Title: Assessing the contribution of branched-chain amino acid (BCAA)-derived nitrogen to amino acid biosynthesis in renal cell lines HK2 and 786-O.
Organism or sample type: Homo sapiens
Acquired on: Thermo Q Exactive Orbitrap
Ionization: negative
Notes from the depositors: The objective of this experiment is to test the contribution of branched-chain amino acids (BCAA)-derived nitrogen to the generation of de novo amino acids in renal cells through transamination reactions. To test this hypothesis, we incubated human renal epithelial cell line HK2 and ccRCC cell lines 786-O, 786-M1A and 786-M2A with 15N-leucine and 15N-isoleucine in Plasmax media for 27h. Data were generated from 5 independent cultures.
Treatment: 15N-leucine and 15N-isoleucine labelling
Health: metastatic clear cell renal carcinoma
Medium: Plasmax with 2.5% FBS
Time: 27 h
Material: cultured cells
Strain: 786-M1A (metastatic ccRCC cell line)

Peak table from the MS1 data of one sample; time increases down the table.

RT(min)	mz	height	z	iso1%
9.33	260.128	1.2e5	-	-
9.33	149.045	9.8e4	-	-
9.33	216.035	9.5e4	-	-
9.33	116.959	8.0e4	-	-
9.33	299.040	7.2e4	-	-
9.33	264.160	6.4e4	-	-
9.33	258.920	5.6e4	-	-
9.35	76.970	3.3e5	-	-
9.35	304.015	1.2e5	-	-
9.35	258.008	1.1e5	-	-
9.35	192.911	7.9e4	-	-
9.35	268.103	7.7e4	-	-
9.35	283.101	6.2e4	-	-
9.38	301.058	3.7e5	-	-
9.38	262.005	2.0e5	-	-
9.38	87.008	1.3e5	-	-
9.38	88.048	1.1e5	-	-
9.38	406.003	6.6e4	-	-
9.38	430.109	5.9e4	-	-
9.38	78.958	5.5e4	-	-
9.40	310.125	4.5e5	1	15
9.40	277.058	4.5e5	-	-
9.40	192.036	1.7e5	-	-
9.40	163.061	1.4e5	-	-
9.40	349.160	1.4e5	-	-
9.40	170.082	1.2e5	-	-
9.40	262.144	1.1e5	-	-
9.40	249.170	1.1e5	-	-
9.40	168.049	9.0e4	-	-
9.40	109.052	8.0e4	-	-
9.40	91.040	7.7e4	-	-
9.40	302.072	6.5e4	-	-
9.40	226.108	6.3e4	-	-
9.40	343.062	6.2e4	-	-
9.42	89.037	5.3e5	-	-
9.42	188.092	2.4e5	-	-
9.42	115.920	1.4e5	-	-
9.42	305.095	1.4e5	-	-
9.42	281.150	1.3e5	-	-
9.42	187.060	9.2e4	-	-
9.42	329.026	8.0e4	-	-
9.42	327.076	5.4e4	-	-
9.44	102.056	3.7e5	-	-
9.44	436.164	1.6e5	-	-
9.44	466.166	1.2e5	-	-
9.44	199.133	7.2e4	-	-
9.44	279.076	7.0e4	-	-
9.44	136.051	6.0e4	-	-
9.44	83.036	5.8e4	-	-
9.44	229.082	5.6e4	-	-
9.44	253.144	5.6e4	-	-
9.46	127.076	1.7e5	-	-
9.46	394.145	1.3e5	-	-
9.46	131.059	1.1e5	-	-
9.46	215.092	9.5e4	-	-
9.46	330.023	8.2e4	-	-
9.46	92.021	8.2e4	-	-
9.46	213.185	7.5e4	-	-
9.46	671.284	6.3e4	-	-
9.46	589.214	5.9e4	-	-
9.46	261.149	5.3e4	-	-
9.46	458.145	5.2e4	-	-
9.48	328.026	7.2e5	-	-
9.48	95.980	5.2e5	-	-
9.48	76.970	3.7e5	-	-
9.48	112.051	3.2e5	-	-
9.48	127.897	2.9e5	-	-
9.48	214.044	2.4e5	-	-
9.48	94.982	1.4e5	-	-
9.48	341.149	1.3e5	-	-
9.48	238.108	1.1e5	-	-
9.48	693.266	8.0e4	-	-
9.48	217.057	6.8e4	-	-
9.48	562.196	6.7e4	-	-
9.48	269.981	6.5e4	-	-
9.48	86.024	6.4e4	-	-
9.48	307.165	5.8e4	-	-
9.50	146.024	2.3e5	-	-
9.50	194.868	1.9e5	-	-
9.50	162.076	1.5e5	-	-
9.50	261.131	1.5e5	-	-
9.50	251.960	1.4e5	-	-
9.50	186.019	1.3e5	-	-
9.50	244.118	1.2e5	-	-
9.50	253.958	1.0e5	-	-
9.50	172.142	8.6e4	-	-
9.50	94.977	6.3e4	-	-
9.52	103.999	6.1e5	-	-
9.52	155.059	4.3e5	1	8
9.52	137.035	2.4e5	-	-
9.52	540.215	2.0e5	-	-
9.52	304.026	1.9e5	-	-
9.52	219.163	9.0e4	-	-
9.52	295.101	9.0e4	-	-
9.52	442.166	8.2e4	-	-
9.52	170.054	7.8e4	-	-
9.52	130.057	6.6e4	-	-
9.52	318.152	6.0e4	-	-
9.52	108.056	5.3e4	-	-
9.52	143.556	5.2e4	-	-
9.54	169.098	7.1e5	-	-
9.54	131.065	3.8e5	-	-
9.54	381.109	2.7e5	-	-
9.54	316.116	1.7e5	-	-
9.54	271.101	1.2e5	-	-
9.54	318.079	1.2e5	-	-
9.54	409.146	1.2e5	-	-
9.54	471.146	1.1e5	-	-
9.54	199.026	5.3e4	-	-
9.56	138.019	6.6e5	-	-
9.56	110.072	3.0e5	-	-
9.56	193.034	2.3e5	-	-
9.56	154.068	2.2e5	-	-
9.56	324.057	2.2e5	-	-
9.56	402.077	1.5e5	-	-
9.56	78.958	1.3e5	-	-
9.56	299.100	7.9e4	-	-
9.56	423.156	7.5e4	-	-
9.56	253.987	7.2e4	-	-
9.56	227.128	6.6e4	-	-
9.56	154.040	6.4e4	-	-
9.56	318.120	6.4e4	-	-
9.56	666.247	5.9e4	-	-
9.56	728.247	5.3e4	-	-
9.58	331.113	5.6e5	1	14
9.58	289.116	3.5e5	1	16
9.58	309.131	2.3e5	-	-
9.58	644.266	1.7e5	1	24
9.58	215.039	1.1e5	-	-
9.58	294.178	9.2e4	-	-
9.58	154.071	6.6e4	-	-
9.61	302.100	6.4e5	1	13
9.61	428.108	4.4e5	1	13
9.61	176.043	4.3e5	-	-
9.61	147.029	3.4e5	-	-
9.61	93.045	2.7e5	-	-
9.61	575.197	2.0e5	-	-
9.61	181.026	2.0e5	-	-
9.61	207.003	1.7e5	-	-
9.61	282.091	1.7e5	-	-
9.61	167.011	1.1e5	-	-
9.61	201.076	6.8e4	-	-
9.61	301.071	6.7e4	-	-
9.61	155.070	5.4e4	-	-
9.61	493.128	5.1e4	-	-
9.63	103.999	5.1e5	-	-
9.63	90.971	5.1e5	-	-
9.63	230.019	4.3e5	-	-
9.63	76.970	2.8e5	-	-
9.63	411.164	2.6e5	-	-
9.63	300.084	2.5e5	-	-
9.63	513.197	2.4e5	-	-
9.63	360.068	2.0e5	-	-
9.63	219.003	1.9e5	-	-
9.63	125.000	1.5e5	-	-
9.63	78.959	1.5e5	-	-
9.63	254.988	1.5e5	-	-
9.63	258.037	1.1e5	-	-
9.63	154.053	9.5e4	-	-
9.63	236.977	8.4e4	-	-
9.63	226.963	8.0e4	-	-
9.63	354.071	7.3e4	-	-
9.63	170.101	7.1e4	-	-
9.63	79.526	6.6e4	-	-
9.63	94.977	6.0e4	-	-
9.63	103.003	5.8e4	-	-
9.63	442.123	5.7e4	-	-
9.63	317.111	5.6e4	-	-
9.63	359.072	5.5e4	-	-
9.63	281.094	5.5e4	-	-
9.65	125.900	7.1e5	-	-
9.65	340.077	3.4e5	-	-
9.65	152.995	2.9e5	-	-
9.65	318.114	2.0e5	-	-
9.65	213.016	2.0e5	-	-
9.65	597.179	1.3e5	-	-
9.65	228.063	8.9e4	-	-
9.65	318.156	5.6e4	-	-
9.65	318.040	5.4e4	-	-
9.67	242.079	7.7e5	-	-
9.67	287.051	7.7e5	-	-
9.67	98.967	6.4e5	-	-
9.67	208.934	6.0e5	-	-
9.67	183.081	5.7e5	-	-
9.67	136.863	5.6e5	-	-
9.67	114.056	5.5e5	-	-
9.67	294.068	3.4e5	-	-
9.67	288.048	2.2e5	-	-
9.67	124.121	2.0e5	-	-
9.67	205.159	1.5e5	-	-
9.67	167.057	1.3e5	-	-
9.67	171.014	1.1e5	-	-
9.67	223.133	8.5e4	-	-
9.67	219.184	8.3e4	-	-
9.67	115.053	6.5e4	-	-
9.69	261.063	2.9e5	-	-
9.69	365.114	1.3e5	-	-
9.71	285.063	5.0e5	-	-
9.71	288.075	2.7e5	-	-
9.71	154.069	1.7e5	-	-
9.71	159.066	1.6e5	-	-
9.71	239.013	1.1e5	-	-
9.71	154.082	1.1e5	-	-
9.71	255.008	1.0e5	-	-
9.71	347.102	8.2e4	-	-
9.71	428.214	5.6e4	-	-
9.73	94.993	1.2e5	-	-
9.73	283.973	9.5e4	-	-
9.73	282.976	9.5e4	-	-
9.73	110.008	5.3e4	-	-
9.73	276.969	5.1e4	-	-
9.75	154.087	1.4e5	-	-
9.77	359.954	1.3e5	-	-
9.77	420.117	1.1e5	-	-
9.77	406.004	7.0e4	-	-
9.77	109.052	6.7e4	-	-
9.77	148.004	6.5e4	-	-
9.77	187.097	6.3e4	-	-
9.77	277.144	6.2e4	-	-
9.79	239.039	3.8e5	-	-
9.79	169.065	9.3e4	-	-
9.81	120.045	7.8e4	-	-
9.81	446.041	7.6e4	-	-
9.81	196.054	7.3e4	-	-
9.81	206.046	5.1e4	-	-
9.83	95.980	4.9e5	-	-
9.83	208.984	1.3e5	-	-
9.83	196.902	9.7e4	-	-
9.83	374.093	5.9e4	-	-
9.83	194.939	5.4e4	-	-
9.83	172.949	5.2e4	-	-
9.86	90.971	6.4e5	-	-
9.86	125.900	6.4e5	-	-
9.86	170.996	5.7e5	-	-
9.86	96.977	3.6e5	-	-
9.86	76.970	3.4e5	-	-
9.86	144.975	3.2e5	-	-
9.86	286.911	1.8e5	-	-
9.86	140.919	1.3e5	-	-
9.86	142.917	1.2e5	-	-
9.86	287.051	9.0e4	-	-
9.86	375.949	5.9e4	-	-
9.88	173.957	7.6e5	-	-
9.90	129.092	4.5e5	-	-
9.90	334.895	7.7e4	-	-
9.90	332.858	5.9e4	-	-
9.90	206.949	5.6e4	-	-
9.90	400.867	5.1e4	-	-
9.90	139.975	5.0e4	-	-
9.92	294.903	7.9e4	-	-
9.92	350.859	6.6e4	-	-
9.92	394.146	6.6e4	-	-
9.92	219.141	5.2e4	-	-
9.94	126.905	4.0e5	-	-
9.94	275.053	1.3e5	-	-
9.94	143.915	8.0e4	-	-
9.96	145.053	9.8e4	-	-
9.96	457.166	5.5e4	-	-
9.96	276.062	5.3e4	-	-
9.98	302.072	1.4e5	-	-
10.00	88.040	7.5e5	-	-
10.00	95.980	4.4e5	-	-
10.00	239.076	1.5e5	-	-
10.00	292.058	1.2e5	-	-
10.00	145.079	1.0e5	-	-
10.02	385.145	3.7e5	1	14
10.02	322.112	3.3e5	1	12
10.02	126.030	5.1e4	-	-
10.05	335.094	1.8e5	-	-
10.05	145.042	1.4e5	-	-
10.05	463.040	8.2e4	-	-
10.05	244.170	6.9e4	-	-
10.05	481.163	6.4e4	-	-
10.07	230.038	7.6e5	1	6
10.07	208.934	6.0e5	-	-
10.07	210.931	2.8e5	-	-
10.07	207.035	2.8e5	-	-
10.07	273.007	2.3e5	-	-
10.07	136.863	1.8e5	-	-
10.07	229.043	1.7e5	-	-
10.07	325.124	1.7e5	-	-
10.07	183.081	1.6e5	-	-
10.07	125.035	1.6e5	-	-
10.07	101.072	1.4e5	-	-
10.07	357.076	1.4e5	-	-
10.07	397.068	9.9e4	-	-
10.07	288.908	9.4e4	-	-
10.07	203.020	7.9e4	-	-
10.09	397.003	3.1e5	1	17
10.09	291.130	2.0e5	-	-
10.09	320.025	1.8e5	1	18
10.09	321.023	1.6e5	-	-
10.09	313.000	1.2e5	-	-
10.09	201.019	9.3e4	-	-
10.09	95.025	6.7e4	-	-
10.09	300.130	6.2e4	-	-
10.09	503.145	5.6e4	-	-
10.11	114.019	3.4e5	-	-
10.11	305.010	3.4e5	-	-
10.11	146.058	2.9e5	-	-
10.11	203.834	2.0e5	-	-
10.11	168.042	1.9e5	-	-
10.11	403.555	1.7e5	2	48
10.11	107.025	1.1e5	-	-
10.11	378.993	8.7e4	-	-
10.11	285.081	7.2e4	-	-
10.11	130.087	5.7e4	-	-
10.11	371.129	5.1e4	-	-
10.11	236.952	5.0e4	-	-
10.13	299.096	6.4e5	1	11
10.13	113.035	4.8e5	-	-
10.13	132.043	4.1e5	-	-
10.13	205.832	2.3e5	-	-
10.13	219.163	8.4e4	-	-
10.13	277.114	5.5e4	-	-
10.13	155.071	5.4e4	-	-
10.15	138.019	7.0e5	-	-
10.15	378.972	1.0e5	-	-
10.15	382.988	6.3e4	-	-
10.17	129.092	4.5e5	-	-
10.17	94.993	1.1e5	-	-
10.17	300.093	6.4e4	-	-
10.17	308.097	6.3e4	-	-
10.17	306.009	5.5e4	-	-
10.19	126.905	3.7e5	-	-
10.19	286.911	9.1e4	-	-
10.19	134.894	5.4e4	-	-
10.21	216.023	2.0e5	-	-
10.21	153.027	1.5e5	-	-
10.21	249.054	1.3e5	-	-
10.21	365.134	7.5e4	-	-
10.23	418.964	7.3e4	-	-
10.25	196.866	2.2e5	-	-
10.25	80.917	1.9e5	-	-
10.25	156.943	1.8e5	-	-
10.25	207.829	1.1e5	-	-
10.25	330.861	8.5e4	-	-
10.25	94.983	6.9e4	-	-
10.25	217.835	6.6e4	-	-
10.25	484.935	5.6e4	-	-
10.28	228.931	2.7e5	-	-
10.28	78.919	1.5e5	-	-
10.28	294.903	1.3e5	-	-
10.28	117.928	1.1e5	-	-
10.28	140.978	6.9e4	-	-
10.28	198.864	6.3e4	-	-
10.28	224.762	5.7e4	-	-
10.30	88.040	6.0e5	-	-
10.30	146.965	3.7e5	-	-
10.30	162.959	2.1e5	-	-
10.30	188.939	1.1e5	-	-
10.30	222.764	8.7e4	-	-
10.30	222.914	7.7e4	-	-
10.30	400.867	6.5e4	-	-
10.30	262.906	5.7e4	-	-
10.30	134.961	5.4e4	-	-
10.30	312.913	5.2e4	-	-
10.30	328.878	5.0e4	-	-
10.32	90.971	7.7e5	-	-
10.32	254.881	1.7e5	-	-
10.32	166.957	1.0e5	-	-
10.32	258.920	6.6e4	-	-
10.32	391.907	6.4e4	-	-
10.34	174.954	4.8e5	-	-
10.34	313.930	3.2e5	-	-
10.34	174.961	1.1e5	-	-
10.34	334.895	1.1e5	-	-
10.34	273.882	9.6e4	-	-
10.34	332.858	8.6e4	-	-
10.34	350.859	8.3e4	1	28
10.36	272.882	4.6e5	-	-
10.36	104.035	4.2e5	-	-
10.36	126.905	3.6e5	-	-
10.36	664.116	2.4e5	1	40
10.36	233.923	2.4e5	-	-
10.36	234.921	1.5e5	-	-
10.36	155.946	1.4e5	-	-
10.36	292.891	1.3e5	-	-
10.36	370.868	5.5e4	-	-
10.38	235.953	4.5e5	-	-
10.38	107.934	3.5e5	-	-
10.38	195.905	2.8e5	-	-
10.38	310.901	2.7e5	-	-
10.38	252.883	2.2e5	-	-
10.38	251.164	1.7e5	-	-
10.38	372.021	1.7e5	-	-
10.38	134.061	1.7e5	-	-
10.38	215.837	1.4e5	-	-
10.38	335.010	1.1e5	-	-
10.38	192.911	1.1e5	-	-
10.38	321.130	6.8e4	-	-
10.38	477.985	6.3e4	-	-
10.38	412.987	6.3e4	-	-
10.38	456.004	5.8e4	-	-
10.40	105.936	7.0e5	-	-
10.40	99.045	4.9e5	-	-
10.40	350.039	3.3e5	-	-
10.40	278.000	3.1e5	-	-
10.40	411.089	1.9e5	-	-
10.40	265.018	1.3e5	-	-
